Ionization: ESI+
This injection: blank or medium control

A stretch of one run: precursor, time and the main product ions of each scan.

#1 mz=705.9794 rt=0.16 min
- 582.005:3
- 602.025:15
- 603.023:4
- 622.028:7
- 644.010:100
- 645.012:8
- 646.016:6
- 685.972:3
- 705.986:25

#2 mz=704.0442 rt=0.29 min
- 83.021:3
- 602.026:10
- 603.028:4
- 644.009:100
- 645.020:12
- 685.967:4

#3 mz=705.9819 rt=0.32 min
- 602.021:16
- 603.020:4
- 622.040:4
- 644.011:100
- 645.014:16
- 646.013:3
- 685.980:5
- 705.982:23

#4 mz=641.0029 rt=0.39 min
- 602.022:100

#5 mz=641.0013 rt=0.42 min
- 602.022:100
- 603.036:21

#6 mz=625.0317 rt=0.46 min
- 393.970:2
- 413.977:1
- 415.971:1
- 455.988:2
- 475.994:2
- 477.990:4
- 540.006:11
- 558.017:3
- 622.029:100
- 623.031:17

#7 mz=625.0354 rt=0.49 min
- 393.972:2
- 413.978:2
- 455.987:2
- 475.994:3
- 477.990:4
- 540.007:11
- 541.008:2
- 558.016:3
- 622.029:100
- 623.032:17

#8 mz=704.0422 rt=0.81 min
- 582.010:6
- 602.017:17
- 622.024:4
- 644.012:100
- 645.019:9
- 685.974:6

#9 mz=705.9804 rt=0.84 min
- 582.030:4
- 602.017:11
- 603.027:4
- 644.010:100
- 645.016:24
- 646.021:6
- 705.979:27

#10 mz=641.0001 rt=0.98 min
- 532.717:29
- 582.021:35
- 602.020:100

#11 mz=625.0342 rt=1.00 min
- 393.971:3
- 413.977:2
- 415.973:2
- 455.989:2
- 475.992:3
- 477.990:4
- 540.007:12
- 558.016:3
- 622.029:100
- 623.032:18

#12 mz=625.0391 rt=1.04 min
- 393.972:2
- 415.974:2
- 455.989:2
- 475.994:2
- 477.990:4
- 540.006:11
- 541.010:2
- 558.017:3
- 622.029:100
- 623.032:18

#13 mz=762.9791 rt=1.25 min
- 140.068:100
- 520.012:5
- 602.026:14
- 622.023:7
- 644.024:7
- 677.961:42
- 678.956:7
- 695.974:15
- 721.952:24
- 739.964:18

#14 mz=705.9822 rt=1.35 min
- 226.955:5
- 582.017:5
- 602.010:9
- 622.026:7
- 644.012:100
- 645.015:14
- 685.980:6
- 705.978:48

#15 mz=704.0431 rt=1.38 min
- 582.013:4
- 602.021:14
- 644.009:100
- 645.013:20

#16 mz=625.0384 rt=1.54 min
- 393.971:2
- 413.978:2
- 415.973:2
- 455.988:2
- 475.994:3
- 477.990:4
- 540.006:11
- 558.017:4
- 622.029:100
- 623.032:18

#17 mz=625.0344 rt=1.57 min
- 393.971:2
- 413.978:2
- 455.988:2
- 475.993:2
- 477.990:5
- 540.007:11
- 541.010:1
- 558.017:4
- 622.029:100
- 623.032:17

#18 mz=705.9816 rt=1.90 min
- 540.015:4
- 582.016:8
- 602.025:10
- 622.033:5
- 644.008:100
- 645.010:16
- 705.978:25

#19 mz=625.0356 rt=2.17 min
- 393.971:3
- 413.977:2
- 415.973:1
- 455.988:2
- 475.993:2
- 477.989:4
- 540.006:11
- 558.016:3
- 622.029:100
- 623.032:17

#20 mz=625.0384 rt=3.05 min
- 393.970:2
- 413.978:2
- 415.973:2
- 455.987:2
- 475.993:3
- 477.989:4
- 540.006:11
- 558.016:4
- 622.029:100
- 623.032:17

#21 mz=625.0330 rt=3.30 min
- 393.971:3
- 413.977:2
- 415.973:2
- 455.989:2
- 475.994:3
- 477.990:4
- 540.006:12
- 558.017:4
- 622.029:100
- 623.031:17

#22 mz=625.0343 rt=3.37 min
- 393.972:2
- 413.976:2
- 415.971:1
- 455.987:2
- 475.995:2
- 477.989:4
- 540.006:11
- 558.016:3
- 622.028:100
- 623.031:18

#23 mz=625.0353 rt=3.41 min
- 393.971:3
- 413.976:2
- 415.972:1
- 455.988:2
- 475.994:3
- 477.989:4
- 540.006:11
- 558.017:4
- 622.029:100
- 623.032:18

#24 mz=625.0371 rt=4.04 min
- 331.954:2
- 393.971:3
- 413.978:2
- 455.987:2
- 475.995:2
- 477.989:4
- 540.006:12
- 558.016:4
- 622.029:100
- 623.031:18

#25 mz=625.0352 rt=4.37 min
- 393.972:2
- 413.977:2
- 455.987:2
- 475.994:2
- 477.990:4
- 540.006:11
- 541.008:1
- 558.017:4
- 622.029:100
- 623.033:17

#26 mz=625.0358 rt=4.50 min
- 393.971:2
- 413.977:2
- 455.987:2
- 475.995:2
- 477.989:4
- 540.007:11
- 541.010:2
- 558.016:3
- 622.029:100
- 623.032:17

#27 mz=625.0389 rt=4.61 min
- 393.970:2
- 413.977:2
- 455.987:2
- 475.994:3
- 477.989:5
- 540.006:12
- 541.009:2
- 558.017:3
- 622.029:100
- 623.032:18

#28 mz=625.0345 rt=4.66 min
- 393.971:2
- 413.978:2
- 455.987:2
- 475.993:2
- 477.989:4
- 540.006:11
- 541.009:2
- 558.017:4
- 622.028:100
- 623.032:18

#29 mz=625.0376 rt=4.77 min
- 393.971:2
- 413.978:2
- 415.973:2
- 455.987:2
- 475.995:2
- 477.990:5
- 540.007:11
- 558.017:4
- 622.029:100
- 623.032:18

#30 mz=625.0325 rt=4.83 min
- 393.971:2
- 413.979:2
- 415.973:1
- 455.988:2
- 475.994:2
- 477.989:4
- 540.007:11
- 558.018:4
- 622.029:100
- 623.032:17

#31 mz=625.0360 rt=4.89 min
- 393.971:3
- 415.972:2
- 455.986:2
- 475.994:3
- 477.989:5
- 540.006:11
- 541.008:2
- 558.017:4
- 622.029:100
- 623.032:17

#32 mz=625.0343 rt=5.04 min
- 393.971:2
- 415.973:1
- 455.988:2
- 475.994:3
- 477.990:4
- 540.006:12
- 541.008:2
- 558.017:4
- 622.029:100
- 623.032:17

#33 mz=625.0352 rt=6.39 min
- 393.972:3
- 413.977:2
- 455.986:2
- 475.994:2
- 477.990:4
- 540.006:12
- 541.007:2
- 558.017:4
- 622.029:100
- 623.032:17

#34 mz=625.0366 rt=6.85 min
- 393.972:2
- 415.972:1
- 455.986:2
- 475.995:2
- 477.990:4
- 540.006:12
- 541.009:2
- 558.018:4
- 622.028:100
- 623.031:17

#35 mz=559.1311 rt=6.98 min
- 142.936:4
- 559.132:100

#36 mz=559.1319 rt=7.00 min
- 223.062:2
- 320.234:2
- 357.064:2
- 559.131:100

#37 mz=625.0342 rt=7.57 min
- 393.972:3
- 415.972:1
- 455.987:2
- 475.994:2
- 477.990:4
- 540.006:11
- 541.009:2
- 558.016:4
- 622.028:100
- 623.032:17

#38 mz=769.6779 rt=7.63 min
- 164.919:11
- 164.987:21
- 179.002:38
- 180.978:15
- 194.994:30
- 197.011:28
- 213.002:9
- 229.001:18
- 326.822:8
- 769.674:100

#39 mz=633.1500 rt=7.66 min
- 223.065:3
- 224.065:2
- 225.060:2
- 285.007:2
- 286.012:2
- 287.007:2
- 355.077:3
- 357.068:6
- 358.069:2
- 633.149:100

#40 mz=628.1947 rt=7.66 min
- 223.064:66
- 225.045:33
- 267.001:20
- 281.053:24
- 285.010:25
- 299.064:32
- 341.018:17
- 355.070:100
- 356.072:40
- 371.101:24

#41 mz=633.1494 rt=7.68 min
- 164.920:3
- 223.061:4
- 285.010:2
- 286.006:2
- 299.063:3
- 355.070:2
- 356.073:2
- 357.068:6
- 358.074:2
- 633.150:100

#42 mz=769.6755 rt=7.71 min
- 164.983:11
- 179.001:45
- 194.995:25
- 197.008:19
- 210.991:17
- 213.007:18
- 229.002:15
- 247.011:10
- 435.276:9
- 769.671:100

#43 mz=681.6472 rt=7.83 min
- 121.061:17
- 142.940:29
- 381.386:100
- 495.260:22
- 551.333:29
- 645.628:39
- 646.634:22
- 664.447:17

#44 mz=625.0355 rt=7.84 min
- 393.971:2
- 413.978:1
- 455.987:2
- 475.994:2
- 477.990:4
- 540.006:12
- 541.007:2
- 558.018:4
- 622.029:100
- 623.032:18

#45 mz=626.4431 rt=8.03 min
- 456.991:2
- 477.992:2
- 478.992:3
- 540.009:3
- 541.011:12
- 542.012:3
- 559.018:3
- 622.029:2
- 623.031:100
- 624.032:25

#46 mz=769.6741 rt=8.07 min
- 164.990:8
- 179.002:26
- 179.999:10
- 180.981:9
- 194.995:27
- 197.012:29
- 213.008:16
- 229.002:14
- 449.295:12
- 769.673:100

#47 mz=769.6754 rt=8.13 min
- 164.985:16
- 179.001:39
- 180.001:11
- 194.996:13
- 195.996:8
- 197.012:17
- 210.992:10
- 214.990:9
- 229.001:11
- 769.672:100

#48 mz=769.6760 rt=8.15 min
- 179.001:38
- 180.980:12
- 194.995:20
- 196.977:10
- 197.010:20
- 198.991:11
- 210.992:16
- 213.005:15
- 229.003:19
- 769.674:100

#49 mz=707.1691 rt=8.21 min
- 184.077:4
- 223.063:4
- 284.813:4
- 299.069:4
- 321.242:4
- 355.073:6
- 356.072:5
- 357.068:6
- 705.618:10
- 707.167:100

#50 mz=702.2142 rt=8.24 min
- 223.063:37
- 281.053:19
- 285.008:23
- 299.061:28
- 341.018:22
- 355.070:100
- 356.070:29
- 359.029:24
- 371.098:20
- 429.089:20

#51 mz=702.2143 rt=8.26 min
- 73.048:27
- 223.064:44
- 266.998:22
- 281.050:27
- 285.008:22
- 299.062:38
- 355.070:100
- 356.073:16
- 357.067:23
- 359.029:40

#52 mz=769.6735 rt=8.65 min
- 164.985:11
- 179.001:37
- 180.984:12
- 194.996:33
- 197.012:14
- 213.007:13
- 229.004:16
- 417.264:7
- 435.276:8
- 769.675:100

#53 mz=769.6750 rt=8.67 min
- 164.986:12
- 179.002:32
- 194.996:26
- 197.011:15
- 210.991:8
- 213.006:10
- 214.988:9
- 229.003:15
- 435.274:9
- 769.676:100

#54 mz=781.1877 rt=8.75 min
- 223.064:7
- 285.011:4
- 299.063:7
- 355.071:14
- 356.069:9
- 357.068:14
- 358.069:6
- 359.028:5
- 371.101:4
- 781.187:100

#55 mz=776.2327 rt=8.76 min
- 223.064:28
- 281.051:23
- 299.063:28
- 341.019:22
- 355.070:100
- 356.070:39
- 357.067:17
- 359.030:25
- 371.101:31
- 429.088:18

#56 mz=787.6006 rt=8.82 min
- 148.003:6
- 187.037:100
- 188.043:6
- 487.266:6
- 623.559:7
- 624.565:6
- 784.188:14
- 785.182:9
- 785.575:13
- 787.605:55

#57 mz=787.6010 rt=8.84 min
- 148.004:10
- 187.037:100
- 188.041:9
- 486.267:14
- 487.278:9
- 623.549:8
- 624.558:8
- 784.176:12
- 785.587:18
- 787.600:49

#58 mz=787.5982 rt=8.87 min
- 148.003:15
- 187.037:100
- 188.040:9
- 486.263:8
- 487.270:6
- 488.288:6
- 623.555:13
- 784.186:8
- 785.580:13
- 787.596:45

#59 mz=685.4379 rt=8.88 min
- 137.059:5
- 151.152:5
- 191.173:5
- 245.228:5
- 265.247:7
- 385.376:7
- 395.219:5
- 682.613:100
- 683.618:49
- 685.435:64

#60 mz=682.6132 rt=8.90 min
- 142.943:7
- 149.134:6
- 245.228:7
- 680.591:9
- 682.609:100

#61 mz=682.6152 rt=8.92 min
- 80.948:5
- 142.939:11
- 680.573:6
- 682.611:100

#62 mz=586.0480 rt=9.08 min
- 80.948:6
- 311.953:6
- 413.974:7
- 455.985:8
- 475.992:13
- 558.018:100
- 559.023:15
- 586.046:36

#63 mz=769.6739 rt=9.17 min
- 164.985:12
- 167.069:11
- 179.002:32
- 180.983:10
- 194.996:18
- 197.010:16
- 210.991:12
- 213.007:15
- 229.002:13
- 769.674:100

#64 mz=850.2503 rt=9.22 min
- 223.064:28
- 281.052:16
- 299.061:28
- 341.018:17
- 355.070:100
- 356.071:39
- 357.067:23
- 359.030:26
- 371.101:35
- 429.089:27

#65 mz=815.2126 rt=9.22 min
- 147.066:20
- 149.045:24
- 221.084:33
- 225.044:19
- 239.095:30
- 281.050:31
- 285.011:20
- 299.061:40
- 355.070:100
- 356.071:39

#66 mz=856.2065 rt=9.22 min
- 223.063:16
- 299.062:9
- 301.055:9
- 355.068:28
- 356.071:27
- 357.071:23
- 372.102:9
- 373.103:10
- 430.089:9
- 856.208:100

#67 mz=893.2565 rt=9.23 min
- 147.066:16
- 221.086:16
- 223.064:24
- 281.052:18
- 299.061:17
- 355.069:100
- 356.072:35
- 359.029:27
- 371.102:26
- 429.092:22

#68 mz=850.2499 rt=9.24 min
- 223.064:23
- 281.049:17
- 299.063:25
- 341.018:20
- 355.072:100
- 356.072:34
- 357.069:19
- 359.027:27
- 371.100:44
- 429.090:26

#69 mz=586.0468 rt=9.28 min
- 413.976:7
- 455.989:9
- 475.995:9
- 558.016:100
- 558.129:5
- 559.018:18
- 586.048:29

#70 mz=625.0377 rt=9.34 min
- 393.971:2
- 415.972:1
- 455.988:2
- 475.993:2
- 477.990:4
- 540.007:11
- 541.008:1
- 558.016:4
- 622.029:100
- 623.032:17

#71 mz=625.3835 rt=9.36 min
- 393.971:3
- 413.978:2
- 455.988:3
- 475.994:2
- 477.989:5
- 540.006:13
- 541.009:2
- 558.017:4
- 622.029:100
- 623.032:26

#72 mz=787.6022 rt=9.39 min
- 187.037:100
- 188.041:12
- 205.047:5
- 486.277:4
- 488.280:3
- 623.547:11
- 624.553:6
- 784.051:5
- 785.583:8
- 787.606:57

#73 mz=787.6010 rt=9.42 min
- 187.037:100
- 188.039:7
- 205.046:5
- 623.548:13
- 624.551:5
- 784.056:5
- 785.584:11
- 787.598:62

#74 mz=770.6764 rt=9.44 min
- 164.986:22
- 179.002:52
- 180.983:16
- 194.997:30
- 197.011:24
- 210.991:17
- 213.004:15
- 228.999:24
- 435.277:20
- 770.675:100

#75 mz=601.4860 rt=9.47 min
- 164.987:22
- 179.001:81
- 194.997:42
- 197.011:24
- 210.991:28
- 213.006:20
- 214.990:19
- 229.003:17
- 281.104:21
- 601.487:100

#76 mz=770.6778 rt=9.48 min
- 164.985:28
- 167.070:17
- 179.001:57
- 180.981:16
- 194.996:51
- 197.012:22
- 213.008:23
- 229.001:32
- 435.277:15
- 770.678:100

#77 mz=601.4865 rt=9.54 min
- 164.986:36
- 179.001:100
- 180.981:28
- 194.997:58
- 197.012:36
- 210.990:29
- 213.005:24
- 229.001:26
- 249.078:22
- 601.485:92

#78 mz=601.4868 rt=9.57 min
- 164.985:37
- 179.001:95
- 180.981:30
- 194.996:66
- 197.012:36
- 210.991:32
- 213.005:33
- 214.988:24
- 229.002:44
- 601.486:100

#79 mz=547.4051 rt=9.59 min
- 95.085:16
- 193.013:74
- 214.888:25
- 305.137:100
- 306.141:34
- 323.150:14
- 494.003:41
- 545.360:29
- 545.402:65

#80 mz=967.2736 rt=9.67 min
- 281.051:18
- 285.012:16
- 299.063:28
- 355.070:100
- 356.071:43
- 357.068:23
- 359.025:29
- 371.103:32
- 429.088:61
- 430.088:19

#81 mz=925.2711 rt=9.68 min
- 223.064:15
- 299.064:21
- 341.015:16
- 355.071:81
- 356.070:41
- 357.070:15
- 371.103:30
- 429.088:23
- 922.007:100
- 923.013:22

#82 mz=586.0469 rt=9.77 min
- 269.938:4
- 329.968:6
- 393.970:7
- 413.974:9
- 455.983:10
- 475.994:11
- 558.016:100
- 559.020:11
- 586.045:44

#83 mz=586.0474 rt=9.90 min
- 168.001:6
- 351.216:7
- 393.973:13
- 413.974:7
- 455.993:12
- 475.994:17
- 495.995:9
- 558.016:100
- 559.020:22
- 586.048:51

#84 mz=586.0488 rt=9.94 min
- 331.958:6
- 393.966:7
- 455.979:9
- 476.004:15
- 558.018:100
- 559.028:12
- 586.049:36

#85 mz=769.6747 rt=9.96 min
- 164.987:16
- 179.001:20
- 180.000:9
- 180.979:11
- 194.997:22
- 197.012:20
- 213.007:12
- 229.002:13
- 435.282:8
- 769.675:100

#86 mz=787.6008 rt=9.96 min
- 148.004:8
- 187.036:100
- 188.041:12
- 284.816:7
- 486.259:7
- 488.279:7
- 620.432:4
- 624.554:4
- 785.588:14
- 787.600:48
